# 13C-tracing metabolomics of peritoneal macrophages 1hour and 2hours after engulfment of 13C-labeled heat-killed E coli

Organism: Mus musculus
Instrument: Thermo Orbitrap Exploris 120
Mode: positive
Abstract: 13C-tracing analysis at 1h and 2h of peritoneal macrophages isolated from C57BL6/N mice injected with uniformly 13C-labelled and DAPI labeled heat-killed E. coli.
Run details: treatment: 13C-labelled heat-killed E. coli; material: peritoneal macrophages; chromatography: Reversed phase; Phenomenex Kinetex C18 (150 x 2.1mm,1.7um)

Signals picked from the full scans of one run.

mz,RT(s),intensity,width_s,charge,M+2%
110.071,136,8.1e5,1,-,-
111.092,136,6.4e5,1,-,-
97.076,136,6.2e5,1,-,-
112.087,136,5.9e5,1,-,-
521.327,136,4.6e5,2,2,-
140.082,136,4.4e5,2,-,-
151.098,136,4.0e5,1,-,-
122.071,136,3.2e5,2,-,-
155.129,136,3.2e5,1,-,-
593.442,136,3.2e5,4,2,-
138.103,136,2.9e5,2,-,-
99.092,136,2.6e5,2,-,-
136.087,136,2.3e5,2,-,-
115.050,136,1.9e5,2,-,-
140.118,136,1.8e5,2,-,-
523.805,136,1.7e5,2,2,-
129.066,136,1.6e5,2,-,-
131.082,136,1.4e5,1,-,-
115.087,136,1.3e5,2,-,-
95.061,136,1.2e5,2,-,-
399.358,136,1.0e5,2,-,-
125.071,136,9.4e4,2,-,-
421.340,136,9.3e4,2,-,-
794.604,136,7.4e4,25,1,-
423.157,136,7.3e4,1,-,-
690.563,136,5.4e4,14,-,-
407.183,136,1.0e6,2,1,-
746.607,136,7.7e5,58,1,12
251.128,136,6.2e5,2,1,-
499.314,136,2.7e5,2,2,-
796.622,136,2.6e5,25,1,-
430.259,136,2.3e5,2,1,-
501.792,136,1.8e5,2,2,-
762.602,136,1.8e5,58,1,-
721.594,136,1.7e5,22,-,-
625.335,136,1.6e5,6,-,-
281.295,136,1.6e5,5,-,-
385.201,136,1.6e5,2,-,-
333.146,136,1.5e5,2,-,-
311.164,136,1.5e5,3,-,-
780.555,136,1.1e5,11,1,-
812.618,136,1.1e5,19,-,-
595.920,136,1.0e5,4,-,-
681.484,136,9.7e4,22,-,-
272.222,136,9.6e4,2,-,-
390.229,136,9.4e4,8,-,-
833.651,136,8.8e4,25,-,-
450.204,136,8.0e4,2,-,-
764.522,136,7.7e4,23,-,-
402.228,136,7.5e4,1,-,-
860.615,136,7.1e4,13,-,-
770.607,136,6.9e4,13,-,-
279.232,136,6.5e4,23,-,-
477.301,136,5.3e4,1,-,-
454.174,136,4.8e4,2,-,-
790.624,136,4.7e4,22,-,-
786.601,136,6.2e5,21,1,-
381.330,136,2.7e5,43,-,-
808.582,136,2.7e5,19,-,-
700.528,136,2.5e5,24,1,-
80.504,136,2.5e5,20,-,-
828.552,136,2.4e5,15,-,-
296.258,136,2.2e5,5,-,-
772.622,136,1.9e5,28,-,-
620.380,136,1.9e5,5,1,-
742.539,136,1.8e5,19,1,-
368.425,136,1.8e5,40,-,-
838.633,136,1.8e5,21,1,-
700.572,136,1.7e5,5,1,-
209.154,136,1.5e5,2,-,-
722.555,136,1.5e5,5,1,-
822.638,136,1.5e5,16,-,-
836.670,136,1.4e5,20,-,-
742.572,136,1.4e5,23,-,-
440.410,136,1.4e5,2,-,-
197.154,136,1.2e5,1,-,-
80.615,136,1.1e5,17,-,-
804.553,136,1.0e5,13,-,-
319.224,136,9.9e4,11,-,-
384.329,136,9.0e4,49,-,-
540.426,136,8.5e4,2,-,-
854.567,136,7.0e4,14,1,-
844.620,136,6.3e4,10,-,-
433.178,136,6.1e4,2,-,-
426.343,136,6.0e4,1,-,-
618.364,136,5.9e4,4,-,-
470.369,136,5.8e4,2,-,-
834.598,136,5.5e4,19,-,-
664.457,136,5.4e4,22,-,-
414.228,136,2.5e5,2,1,-
419.183,136,9.7e4,2,-,-
892.542,136,7.6e4,2,-,-
479.778,136,7.4e4,1,-,-
442.259,136,5.8e4,2,-,-
814.634,136,4.8e4,25,-,-
389.727,137,1.7e5,11,-,-
537.380,137,1.0e5,2,2,-
397.201,137,6.8e4,2,-,-
387.272,137,4.9e4,2,-,-
243.136,137,3.0e5,1,-,-
338.290,137,1.5e5,2,-,-
343.245,137,1.1e5,1,-,-
848.516,137,9.5e4,2,1,-
200.201,137,7.5e4,2,-,-
321.264,137,6.9e4,1,-,-
382.316,137,6.8e4,3,-,-
626.339,137,6.3e4,6,-,-
209.946,137,5.5e4,17,-,-
493.353,137,2.6e5,2,2,-
515.367,137,1.7e5,2,2,-
299.219,137,1.2e5,1,-,-
277.237,137,1.0e5,2,-,-
294.264,137,1.0e5,2,-,-
804.490,137,9.0e4,2,1,-
495.831,137,8.6e4,2,-,-
623.319,137,7.4e4,5,-,-
517.844,137,7.0e4,2,-,-
267.172,137,5.0e5,2,1,-
573.907,137,1.2e5,2,2,-
663.454,137,1.1e5,28,-,-
289.154,137,9.8e4,1,-,-
390.727,137,5.4e4,9,-,-
471.340,138,3.8e5,2,2,-
571.429,138,3.5e5,4,2,-
318.240,138,2.5e5,5,1,-
570.356,138,1.6e5,3,1,-
219.196,138,8.6e4,2,-,-
760.464,138,8.5e4,2,1,-
241.177,138,5.5e4,1,-,-
577.335,138,5.2e4,2,-,-
110.071,138,4.8e5,3,-,-
101.071,138,4.4e5,3,-,-
235.169,138,3.0e5,2,1,-
451.805,138,2.2e5,1,2,-
473.818,138,1.4e5,2,2,-
520.340,138,1.1e5,4,1,-
716.438,138,7.3e4,2,-,-
592.338,138,6.4e4,3,-,-
99.014,138,6.1e4,3,-,-
72.081,138,4.7e4,2,-,-
449.327,138,5.0e5,2,2,-
249.185,138,8.7e4,1,-,-
795.574,138,5.6e4,20,-,-
542.322,138,4.9e4,4,-,-
427.314,138,3.5e5,2,2,-
429.792,138,2.1e5,2,2,-
204.138,138,8.4e4,2,-,-
112.520,138,8.0e4,9,-,-
836.595,138,6.9e4,2,-,-
407.779,139,1.1e5,2,2,-
792.571,139,1.7e5,2,1,74
335.219,139,1.1e5,3,-,-
369.428,139,4.6e4,38,-,-
365.136,139,3.2e5,2,1,-
748.542,139,2.9e5,2,1,-
162.104,139,1.4e5,2,-,-
480.309,139,8.9e4,3,-,-
753.498,139,7.4e4,1,-,-
163.075,139,6.3e4,2,-,-
330.264,139,5.0e4,2,-,-
300.290,139,4.7e4,4,-,-
549.416,140,2.9e5,4,2,-
282.279,140,1.9e5,4,-,-
322.272,140,1.4e5,4,-,-
551.894,140,1.2e5,3,2,-
360.362,140,1.1e5,4,-,-
604.385,140,5.8e4,1,-,-
609.340,140,5.7e4,2,-,-
704.516,140,5.4e5,2,1,-
709.471,140,8.6e4,1,-,-
421.233,140,8.9e5,2,1,-
660.490,140,8.9e5,2,1,7
298.274,140,3.6e5,5,1,-
289.237,140,1.3e5,2,-,-
665.445,140,1.3e5,2,1,-
444.309,140,1.1e5,2,-,-
311.219,140,9.6e4,2,-,-
145.122,140,8.1e4,2,-,-
383.204,140,5.7e4,1,-,-
221.154,140,1.8e5,2,-,-
454.293,140,1.2e5,4,-,-
247.167,140,4.5e4,24,-,-
124.087,141,1.3e6,2,-,-
616.463,141,1.3e6,2,1,7
167.129,141,3.1e5,2,-,-
621.419,141,1.8e5,2,1,-
222.171,141,8.8e4,3,-,-
154.097,141,7.5e4,6,-,-
68.496,141,5.9e4,1,-,-
169.108,141,5.7e4,15,-,-
183.160,141,5.7e4,25,-,-
321.251,141,5.5e4,2,-,-
577.392,141,2.3e5,2,1,-
680.481,141,1.7e5,29,-,-
529.881,141,1.0e5,3,2,-
356.280,141,7.9e4,2,-,-
328.321,141,6.8e4,3,-,-
361.235,141,6.4e4,2,-,-
428.373,141,3.3e5,3,1,-
533.366,141,3.2e5,2,1,-
